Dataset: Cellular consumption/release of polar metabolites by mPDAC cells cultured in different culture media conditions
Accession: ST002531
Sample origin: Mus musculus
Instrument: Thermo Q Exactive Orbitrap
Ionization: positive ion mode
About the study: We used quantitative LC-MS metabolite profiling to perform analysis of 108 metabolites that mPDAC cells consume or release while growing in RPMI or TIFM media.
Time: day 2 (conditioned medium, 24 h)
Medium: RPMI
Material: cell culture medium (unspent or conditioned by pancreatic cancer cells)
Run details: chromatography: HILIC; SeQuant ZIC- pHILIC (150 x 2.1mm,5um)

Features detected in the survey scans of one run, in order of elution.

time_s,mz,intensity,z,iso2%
398,79.115,1.5e5,-,-
398,301.948,1.5e5,-,-
398,121.900,1.5e5,-,-
398,216.327,1.5e5,-,-
398,92.482,1.5e5,-,-
398,220.134,1.4e5,-,-
398,340.864,1.4e5,-,-
398,608.139,1.3e5,-,-
398,411.563,1.3e5,-,-
398,109.254,1.2e5,-,-
398,221.040,1.2e5,-,-
398,97.533,1.2e5,-,-
398,117.451,1.2e5,-,-
398,85.218,1.2e5,-,-
398,74.232,1.1e5,-,-
398,115.991,1.1e5,-,-
398,86.032,1.0e5,-,-
398,111.505,9.8e4,-,-
399,311.033,6.4e5,-,-
399,159.539,3.7e5,-,-
399,159.090,3.5e5,-,-
399,212.106,2.8e5,-,-
399,335.051,2.5e5,-,-
399,337.089,2.0e5,-,-
399,753.793,1.9e5,-,-
399,256.784,1.3e5,-,-
399,74.236,1.3e5,-,-
399,176.483,1.3e5,-,-
399,81.562,1.2e5,-,-
399,188.465,1.2e5,-,-
399,74.540,1.1e5,-,-
399,75.486,1.0e5,-,-
399,90.042,1.0e5,-,-
399,99.431,1.0e5,-,-
399,74.225,9.5e4,-,-
400,132.124,5.3e5,-,-
400,376.140,4.5e5,-,-
400,123.103,2.9e5,-,-
400,647.459,2.2e5,-,-
400,377.051,1.9e5,-,-
400,662.500,1.6e5,-,-
400,250.887,1.5e5,-,-
400,109.809,1.3e5,-,-
400,85.261,1.3e5,-,-
400,123.886,1.2e5,-,-
400,74.215,1.1e5,-,-
400,102.889,1.1e5,-,-
402,400.245,2.9e5,-,-
402,341.046,2.6e5,-,-
402,257.150,2.6e5,-,-
402,294.062,2.5e5,-,-
402,91.114,2.2e5,-,-
402,213.094,2.1e5,-,-
402,586.852,1.3e5,-,-
402,196.081,1.3e5,-,-
402,85.214,1.2e5,-,-
402,74.852,1.1e5,-,-
402,408.369,9.0e4,-,-
403,272.080,5.7e5,-,-
403,182.061,3.2e5,-,-
403,128.071,1.7e5,-,-
403,523.457,1.5e5,-,-
403,334.094,1.3e5,-,-
403,638.335,1.2e5,-,-
403,98.806,6.9e4,-,-
404,99.056,3.7e5,-,-
404,332.186,1.4e5,-,-
404,242.159,1.0e5,-,-
405,261.145,1.6e5,-,-
405,154.045,1.6e5,-,-
405,335.073,1.4e5,-,-
405,168.124,1.0e5,-,-
405,224.306,8.9e4,-,-
405,211.764,8.1e4,-,-
405,824.703,7.1e4,-,-
405,89.071,6.2e4,-,-
406,150.052,5.6e5,-,-
406,260.163,4.4e5,-,-
406,150.048,2.3e5,-,-
406,424.083,1.9e5,-,-
408,422.128,4.2e5,-,-
408,117.186,1.6e5,-,-
408,259.191,1.2e5,-,-
409,150.038,2.7e5,-,-
409,477.167,2.5e5,-,-
409,131.163,2.2e5,-,-
409,134.032,1.6e5,-,-
409,150.107,1.5e5,-,-
409,245.150,1.1e5,-,-
409,279.160,1.1e5,-,-
409,115.976,9.0e4,-,-
409,115.939,8.0e4,-,-
409,526.433,7.6e4,-,-
409,227.562,7.3e4,-,-
409,80.151,6.0e4,-,-
410,171.942,1.4e5,-,-
410,330.204,8.9e4,-,-
410,90.037,8.2e4,-,-
410,688.073,7.9e4,-,-
410,130.061,6.7e4,-,-
410,115.978,6.5e4,-,-
410,541.366,6.1e4,-,-
411,102.055,1.7e5,-,-
411,249.062,1.5e5,-,-
411,440.386,1.5e5,-,-
411,159.596,1.2e5,-,-
411,94.053,1.1e5,-,-
411,424.009,1.0e5,-,-
411,411.563,9.5e4,-,-
411,680.480,9.3e4,-,-
411,213.160,8.9e4,-,-
411,137.983,7.2e4,-,-
412,282.120,4.4e5,-,-
412,138.049,2.9e5,-,-
412,150.069,2.5e5,-,-
412,310.311,1.9e5,-,-
412,74.024,1.7e5,-,-
412,198.088,1.5e5,-,-
412,246.124,1.5e5,-,-
412,159.480,1.2e5,-,-
412,234.015,1.2e5,-,-
412,87.027,1.0e5,-,-
412,205.905,9.1e4,-,-
412,119.962,7.6e4,-,-
412,106.049,7.5e4,-,-
412,146.713,7.2e4,-,-
412,294.450,6.2e4,-,-
414,361.147,3.4e5,-,-
414,159.539,2.1e5,-,-
414,170.061,2.0e5,-,-
414,356.372,8.8e4,-,-
414,154.072,8.2e4,-,-
414,283.166,8.2e4,-,-
414,323.161,6.5e4,-,-
414,201.666,5.3e4,-,-
415,191.085,5.0e5,-,-
415,151.056,4.4e5,-,-
415,388.191,3.6e5,-,-
415,194.023,2.3e5,-,-
415,279.102,1.5e5,-,-
415,157.071,1.4e5,-,-
415,423.999,8.9e4,-,-
415,174.088,8.4e4,-,-
415,586.862,8.1e4,-,-
415,193.095,6.0e4,-,-
415,138.030,6.0e4,-,-
415,82.647,5.8e4,-,-
415,98.817,5.8e4,-,-
416,90.092,1.5e5,-,-
416,228.036,1.3e5,-,-
416,487.394,1.3e5,-,-
416,206.095,1.1e5,-,-
416,246.243,1.0e5,-,-
416,240.171,1.0e5,-,-
416,392.289,1.0e5,-,-
416,215.103,9.8e4,-,-
416,152.945,8.2e4,-,-
416,238.200,7.5e4,-,-
416,238.156,7.4e4,-,-
416,424.364,7.1e4,-,-
416,147.064,5.8e4,-,-
417,144.081,3.9e5,-,-
417,199.108,2.4e5,-,-
417,206.115,2.4e5,-,-
417,335.050,1.4e5,-,-
417,118.066,1.2e5,-,-
417,219.098,8.7e4,-,-
417,322.911,8.6e4,-,-
417,159.482,8.2e4,-,-
417,225.124,8.2e4,-,-
417,197.556,7.1e4,-,-
417,133.046,6.5e4,-,-
417,138.055,6.2e4,-,-
417,133.820,5.6e4,-,-
418,159.092,4.3e5,-,-
418,150.076,4.3e5,-,-
418,150.044,2.5e5,-,-
418,150.079,2.2e5,-,-
418,158.093,1.9e5,-,-
418,227.080,1.5e5,-,-
418,283.123,1.4e5,-,-
418,161.097,1.3e5,-,-
418,139.051,1.1e5,-,-
418,183.113,1.0e5,-,-
418,143.074,9.1e4,-,-
418,662.517,9.0e4,-,-
418,367.236,8.6e4,-,-
418,138.092,6.0e4,-,-
418,117.085,5.9e4,-,-
418,74.228,5.1e4,-,-
419,146.060,5.6e5,-,-
419,216.135,3.3e5,-,-
419,239.107,2.1e5,-,-
419,553.866,1.1e5,-,-
419,383.218,9.1e4,-,-
419,300.202,8.9e4,-,-
419,506.435,7.2e4,-,-
421,361.214,9.8e4,-,-
421,162.113,9.4e4,-,-
421,246.171,8.8e4,-,-
